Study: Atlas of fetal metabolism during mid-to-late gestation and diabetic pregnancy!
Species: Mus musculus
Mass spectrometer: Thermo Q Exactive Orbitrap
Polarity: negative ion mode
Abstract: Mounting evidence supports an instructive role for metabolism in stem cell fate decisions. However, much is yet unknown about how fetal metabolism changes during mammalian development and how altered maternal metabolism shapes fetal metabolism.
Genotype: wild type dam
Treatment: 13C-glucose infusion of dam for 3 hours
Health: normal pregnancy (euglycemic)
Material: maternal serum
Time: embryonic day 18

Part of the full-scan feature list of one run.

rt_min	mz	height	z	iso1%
4.30	115.0189	7.2e4	-	-
4.30	92.0374	6.1e4	-	-
4.30	188.9846	5.5e4	-	-
4.30	236.0842	5.4e4	-	-
4.30	192.9967	4.5e4	-	-
4.30	172.0599	4.2e4	-	-
4.30	93.0160	4.2e4	-	-
4.30	339.0806	3.8e4	-	-
4.30	375.1576	3.5e4	-	-
4.30	238.0422	3.5e4	-	-
4.30	342.0907	3.4e4	-	-
4.30	110.0231	2.6e4	-	-
4.30	187.0960	2.3e4	-	-
4.30	154.0492	2.0e4	-	-
4.35	89.0151	4.9e5	-	-
4.35	186.0439	3.6e5	1	21
4.35	189.0550	1.4e5	-	-
4.35	221.0107	1.3e5	-	-
4.35	235.0809	1.2e5	-	-
4.35	263.0218	1.2e5	-	-
4.35	193.0608	1.1e5	-	-
4.35	233.0823	9.7e4	-	-
4.35	238.1071	5.8e4	-	-
4.35	188.0595	5.5e4	-	-
4.35	273.9842	4.9e4	-	-
4.35	129.9986	2.5e4	-	-
4.35	249.1483	2.5e4	-	-
4.35	220.1455	2.3e4	-	-
4.35	144.0284	2.2e4	-	-
4.40	160.0598	4.9e5	-	-
4.40	89.0340	3.8e5	1	12
4.40	89.0345	2.6e5	-	-
4.40	89.0270	2.4e5	-	-
4.40	199.0361	1.7e5	-	-
4.40	250.0362	1.5e5	-	-
4.40	90.0165	1.4e5	-	-
4.40	291.9948	9.7e4	-	-
4.40	245.1380	5.6e4	-	-
4.40	337.0741	5.4e4	-	-
4.40	366.9614	5.0e4	-	-
4.40	164.0336	5.0e4	-	-
4.40	269.9778	4.6e4	-	-
4.40	338.0775	4.1e4	-	-
4.40	411.0875	4.0e4	-	-
4.40	359.1230	3.8e4	-	-
4.40	93.0370	3.3e4	-	-
4.40	211.0071	3.1e4	-	-
4.40	187.0232	3.1e4	-	-
4.40	386.1800	2.9e4	-	-
4.40	241.1009	2.4e4	-	-
4.46	288.9846	3.5e5	1	13
4.46	226.0818	2.3e5	1	13
4.46	270.9742	1.8e5	-	-
4.46	92.0569	1.5e5	-	-
4.46	358.1491	1.1e5	-	-
4.46	92.0363	1.0e5	-	-
4.46	287.9883	9.4e4	-	-
4.46	135.0297	8.1e4	-	-
4.46	162.0213	6.7e4	-	-
4.46	110.0342	6.6e4	-	-
4.46	376.1707	6.1e4	-	-
4.46	167.0640	4.5e4	-	-
4.46	238.0910	4.1e4	-	-
4.46	192.0657	4.0e4	-	-
4.46	192.0319	4.0e4	-	-
4.46	223.0379	3.8e4	-	-
4.46	232.0857	3.3e4	-	-
4.46	185.0551	3.1e4	-	-
4.46	174.9530	3.1e4	-	-
4.46	244.1176	2.5e4	-	-
4.46	386.0786	2.3e4	-	-
4.46	200.0016	2.2e4	-	-
4.51	172.9562	4.0e5	-	-
4.51	170.9952	2.5e5	-	-
4.51	291.0880	1.3e5	-	-
4.51	182.9879	1.2e5	-	-
4.51	219.0759	1.2e5	1	23
4.51	130.1262	1.0e5	-	-
4.51	387.0752	9.2e4	-	-
4.51	154.9455	7.2e4	-	-
4.51	229.0469	6.9e4	-	-
4.51	375.0209	6.5e4	-	-
4.51	381.0406	6.3e4	-	-
4.51	215.0522	5.0e4	-	-
4.51	208.9330	4.6e4	-	-
4.51	381.2011	4.5e4	-	-
4.51	173.9558	4.5e4	-	-
4.51	116.9268	4.4e4	-	-
4.51	283.1625	4.3e4	-	-
4.51	226.1070	4.2e4	-	-
4.51	213.1117	3.8e4	-	-
4.51	232.9232	3.4e4	-	-
4.51	166.0600	3.1e4	-	-
4.51	290.0915	3.1e4	-	-
4.51	194.0440	2.9e4	-	-
4.51	347.1094	2.9e4	-	-
4.51	341.1732	2.8e4	-	-
4.51	145.0124	2.6e4	-	-
4.51	215.0912	2.5e4	-	-
4.51	160.9477	2.4e4	-	-
4.56	173.0551	5.0e5	1	8
4.56	324.1647	3.3e5	1	16
4.56	207.0758	3.0e5	1	10
4.56	243.1224	2.3e5	1	14
4.56	130.0687	2.0e5	-	-
4.56	130.1009	2.0e5	-	-
4.56	304.0511	2.0e5	-	-
4.56	130.0460	1.7e5	-	-
4.56	161.0438	1.5e5	-	-
4.56	130.0907	1.3e5	-	-
4.56	155.0444	1.2e5	-	-
4.56	130.0801	1.2e5	-	-
4.56	301.9990	1.0e5	-	-
4.56	130.0897	9.1e4	-	-
4.56	182.9708	8.6e4	-	-
4.56	115.0019	8.5e4	-	-
4.56	253.0372	8.0e4	-	-
4.56	343.0616	8.0e4	-	-
4.56	118.0492	6.8e4	-	-
4.56	174.0755	6.1e4	-	-
4.56	142.0855	5.8e4	-	-
4.56	226.0738	5.6e4	-	-
4.56	78.9938	5.4e4	-	-
4.56	170.0781	5.3e4	-	-
4.56	230.1132	5.2e4	-	-
4.56	130.0925	4.8e4	-	-
4.56	144.0438	4.5e4	-	-
4.56	151.0382	4.3e4	-	-
4.56	363.1753	4.2e4	-	-
4.56	142.9943	3.5e4	-	-
4.56	166.0292	3.2e4	-	-
4.56	310.1281	3.2e4	-	-
4.56	214.0686	3.0e4	-	-
4.56	92.0210	2.9e4	-	-
4.56	282.0969	2.5e4	-	-
4.56	297.0440	2.5e4	-	-
4.56	271.0477	2.4e4	-	-
4.56	107.0486	2.3e4	-	-
4.56	233.0110	2.3e4	-	-
4.56	260.1279	2.3e4	-	-
4.56	269.2474	2.2e4	-	-
4.56	153.9963	1.8e4	-	-
4.61	336.0708	1.2e5	-	-
4.61	197.0205	1.1e5	-	-
4.61	270.1006	1.1e5	-	-
4.61	74.0232	8.9e4	-	-
4.61	131.0826	6.8e4	-	-
4.61	159.0281	6.0e4	-	-
4.61	253.0915	4.3e4	-	-
4.61	322.1128	4.1e4	-	-
4.61	175.0166	3.8e4	-	-
4.61	236.0762	3.0e4	-	-
4.61	217.0510	2.9e4	-	-
4.61	315.0544	2.8e4	-	-
4.61	319.0259	2.0e4	-	-
4.67	130.0703	2.4e5	-	-
4.67	196.0712	2.3e5	-	-
4.67	160.0961	2.0e5	-	-
4.67	202.1069	2.0e5	-	-
4.67	158.1169	1.9e5	-	-
4.67	308.0720	1.8e5	-	-
4.67	264.1077	1.6e5	1	11
4.67	149.0437	9.4e4	-	-
4.67	348.0893	8.7e4	-	-
4.67	144.9737	7.7e4	-	-
4.67	237.0899	6.0e4	-	-
4.67	130.1055	5.8e4	-	-
4.67	291.0392	5.2e4	-	-
4.67	130.0935	3.6e4	-	-
4.67	286.0894	3.6e4	-	-
4.67	220.1176	3.5e4	-	-
4.67	151.0054	2.1e4	-	-
4.72	130.1023	2.2e5	-	-
4.72	217.0814	1.7e5	1	23
4.72	130.0817	1.2e5	-	-
4.72	92.0424	9.2e4	-	-
4.72	306.0564	8.3e4	-	-
4.72	256.0661	7.6e4	-	-
4.72	334.0430	5.2e4	-	-
4.72	131.0437	3.9e4	-	-
4.72	148.0058	3.6e4	-	-
4.72	306.1181	3.3e4	-	-
4.72	293.1090	2.7e4	-	-
4.72	339.1211	2.6e4	-	-
4.72	134.9714	2.3e4	-	-
4.77	130.0806	1.3e5	-	-
4.77	236.0510	9.2e4	-	-
4.77	181.0352	6.2e4	-	-
4.77	213.0113	5.6e4	-	-
4.77	130.0746	5.1e4	-	-
4.77	150.0155	4.0e4	-	-
4.77	132.0924	3.5e4	-	-
4.77	393.0703	3.5e4	-	-
4.77	342.1212	3.4e4	-	-
4.77	231.0973	3.4e4	-	-
4.77	200.1025	3.3e4	-	-
4.77	131.0917	2.4e4	-	-
4.77	184.0964	2.1e4	-	-
4.83	130.1243	1.7e5	-	-
4.83	183.0270	1.0e5	-	-
4.83	328.0979	5.3e4	-	-
4.83	280.0771	4.8e4	-	-
4.83	220.0914	4.6e4	-	-
4.83	200.0509	4.6e4	-	-
4.83	130.1071	3.2e4	-	-
4.83	349.0847	2.1e4	-	-
4.83	265.1028	2.0e4	-	-
4.83	145.9691	2.0e4	-	-
4.88	273.0751	2.5e5	1	7
4.88	156.0115	1.3e5	-	-
4.88	241.1068	9.7e4	-	-
4.88	300.1186	8.7e4	-	-
4.88	251.0306	7.3e4	-	-
4.88	179.0656	5.7e4	-	-
4.88	101.9792	5.6e4	-	-
4.88	130.0957	5.1e4	-	-
4.88	124.9825	4.9e4	-	-
4.88	339.9256	4.5e4	-	-
4.88	185.0269	3.6e4	-	-
4.88	162.9384	2.6e4	-	-
4.88	304.1025	2.5e4	-	-
4.88	373.0902	2.0e4	-	-
4.88	259.0670	2.0e4	-	-
4.88	185.1532	1.8e4	-	-
4.92	155.0081	5.2e5	-	-
4.92	178.0705	4.5e5	1	6
4.92	201.1116	7.8e4	-	-
4.92	233.0199	6.9e4	-	-
4.92	182.9791	4.3e4	-	-
4.92	112.0216	4.2e4	-	-
4.92	157.0149	4.2e4	-	-
4.92	176.0550	3.9e4	-	-
4.92	123.9870	3.7e4	-	-
4.92	225.0753	2.8e4	-	-
4.92	283.1321	2.5e4	-	-
4.92	117.0733	2.4e4	-	-
4.92	184.9678	1.9e4	-	-
4.92	148.9685	1.8e4	-	-
4.92	197.9562	1.7e4	-	-
4.98	250.0668	3.9e5	1	18
4.98	130.1256	8.7e4	-	-
4.98	190.0810	7.2e4	-	-
4.98	130.0715	7.0e4	-	-
4.98	188.0347	6.8e4	-	-
4.98	267.0722	5.0e4	-	-
4.98	444.1967	3.8e4	-	-
4.98	100.0387	3.5e4	-	-
4.98	310.0952	3.5e4	-	-
4.98	232.0246	3.1e4	-	-
4.98	131.0081	2.7e4	-	-
4.98	272.0488	2.6e4	-	-
4.98	341.1186	2.4e4	-	-
5.03	144.0285	3.6e5	1	9
5.03	288.0589	2.1e5	-	-
5.03	126.0180	1.4e5	-	-
5.03	317.0990	1.0e5	-	-
5.03	313.9295	7.0e4	-	-
5.03	236.9518	6.7e4	-	-
5.03	406.1964	6.5e4	-	-
5.03	322.0073	5.4e4	-	-
5.03	184.9664	5.0e4	-	-
5.03	374.1138	4.9e4	-	-
5.03	127.0496	4.2e4	-	-
5.03	237.9491	4.2e4	-	-
5.03	269.0402	3.9e4	-	-
5.03	392.1243	3.8e4	-	-
5.03	148.0899	3.8e4	-	-
5.03	148.0222	3.7e4	-	-
5.03	231.0220	3.6e4	-	-
5.03	209.0398	3.5e4	-	-
5.03	218.0445	3.4e4	-	-
5.03	177.0390	3.2e4	-	-
5.03	242.0504	2.6e4	-	-
5.03	499.1452	2.6e4	-	-
5.03	158.0181	2.2e4	-	-
5.03	354.1055	1.7e4	-	-
5.03	169.0603	1.7e4	-	-
5.03	287.0636	1.6e4	-	-
5.08	225.0631	5.0e5	1	11
5.08	320.1599	2.7e5	1	22
5.08	524.2488	8.0e4	-	-
5.08	265.0558	7.3e4	-	-
5.08	203.0479	7.2e4	-	-
5.08	203.0054	7.2e4	-	-
5.08	241.0370	6.0e4	-	-
5.08	203.0659	5.9e4	-	-
5.08	640.2390	4.1e4	-	-
5.08	137.0227	4.0e4	-	-
5.08	290.0810	3.8e4	-	-
5.08	451.1343	3.8e4	-	-
5.08	278.1231	3.6e4	-	-
5.08	279.0932	3.5e4	-	-
5.08	284.1432	2.7e4	-	-
5.08	546.2309	2.7e4	-	-
5.08	147.9942	2.6e4	-	-
5.08	304.0327	2.6e4	-	-
5.08	403.0423	2.4e4	-	-
5.08	153.0290	2.3e4	-	-
5.13	414.1685	3.9e5	1	19
5.13	429.1521	3.2e5	1	23
5.13	407.1706	2.6e5	1	23
5.13	284.0610	1.1e5	-	-
5.13	283.0769	9.7e4	-	-
5.13	377.0461	8.5e4	-	-
5.13	116.0488	8.0e4	-	-
5.13	216.0976	7.1e4	-	-
5.13	254.0142	6.6e4	-	-
5.13	286.0677	6.3e4	-	-
5.13	140.9846	5.9e4	-	-
5.13	209.9673	5.6e4	-	-
5.13	285.0645	5.4e4	-	-
5.13	204.0785	5.0e4	-	-
5.13	287.0711	4.9e4	-	-
5.13	316.1149	3.9e4	-	-
5.13	445.1261	3.6e4	-	-
5.13	351.0617	3.4e4	-	-
5.13	134.0264	3.3e4	-	-
5.13	436.1501	3.3e4	-	-
5.13	818.2483	2.6e4	-	-
5.13	182.0111	2.6e4	-	-
5.13	94.9910	2.2e4	-	-
5.19	222.0685	4.6e5	-	-
5.19	224.0753	4.0e5	-	-
5.19	189.0388	3.8e5	1	9
5.19	380.9870	2.2e5	-	-
5.19	298.9551	1.5e5	-	-
5.19	387.1157	1.4e5	-	-
5.19	284.0140	1.3e5	-	-
5.19	226.0822	1.3e5	-	-
5.19	203.1117	9.1e4	-	-
5.19	203.0909	6.9e4	-	-
5.19	176.0006	6.1e4	-	-
5.19	130.0493	6.0e4	-	-
5.19	203.0731	5.1e4	-	-
5.19	142.0645	5.1e4	-	-
5.19	230.1021	4.5e4	-	-
5.19	313.0697	4.3e4	-	-
5.19	447.0892	3.9e4	-	-
5.19	145.0601	3.2e4	-	-
5.19	154.0492	3.0e4	-	-
5.19	305.0687	2.7e4	-	-
5.19	114.0544	1.7e4	-	-
5.24	223.0720	3.8e5	-	-
5.24	425.1078	3.4e5	1	20
5.24	227.0854	3.4e5	-	-
5.24	225.0788	1.7e5	-	-
5.24	136.0387	1.3e5	-	-
5.24	344.0734	1.0e5	-	-
5.24	424.1200	9.6e4	-	-
5.24	102.0180	8.2e4	-	-
5.24	203.0516	7.1e4	-	-
5.24	203.1587	5.9e4	-	-
5.24	636.1939	5.4e4	-	-
5.24	379.9905	4.8e4	-	-
5.24	406.0887	4.6e4	-	-
5.24	346.0796	4.4e4	-	-
5.24	226.0552	4.2e4	-	-
5.24	459.1729	3.7e4	-	-
5.24	403.1104	3.6e4	-	-
5.24	416.1419	3.6e4	-	-
5.24	346.0890	3.5e4	-	-
5.24	367.1492	3.3e4	-	-
5.24	458.9639	3.0e4	-	-
5.24	142.9903	2.6e4	-	-
5.24	193.0339	2.6e4	-	-
5.24	164.9534	2.1e4	-	-
5.24	264.0864	1.8e4	-	-
5.29	126.9033	5.1e5	-	-
5.29	421.1096	2.1e5	-	-
5.29	137.0339	1.8e5	-	-
5.29	187.0595	1.6e5	1	18
5.29	259.1287	1.6e5	1	13
5.29	389.0838	1.3e5	-	-
5.29	347.0165	1.2e5	-	-
5.29	337.0789	1.1e5	-	-
5.29	422.1131	1.0e5	-	-
5.29	182.9378	9.7e4	-	-
5.29	441.0812	9.3e4	-	-
5.29	423.1162	9.1e4	-	-
5.29	427.1293	8.8e4	-	-
5.29	199.0958	6.2e4	-	-
5.29	125.0046	5.7e4	-	-
5.29	297.0132	5.5e4	-	-
5.29	336.0771	4.7e4	-	-
5.29	425.1225	4.6e4	-	-
5.29	124.9529	4.2e4	-	-
5.29	437.1673	3.7e4	-	-
5.29	125.9891	3.7e4	-	-
5.29	125.0269	3.4e4	-	-
5.29	132.1012	3.3e4	-	-
5.29	167.0335	3.2e4	-	-
5.29	162.0545	3.1e4	-	-
5.29	426.1261	3.0e4	-	-
5.29	647.1328	3.0e4	-	-
5.29	331.5762	2.8e4	-	-
5.34	199.0656	5.2e5	1	4
5.34	80.9726	2.0e5	-	-
5.34	157.0601	8.0e4	-	-
5.34	293.1131	6.3e4	-	-
5.34	511.0394	6.0e4	-	-
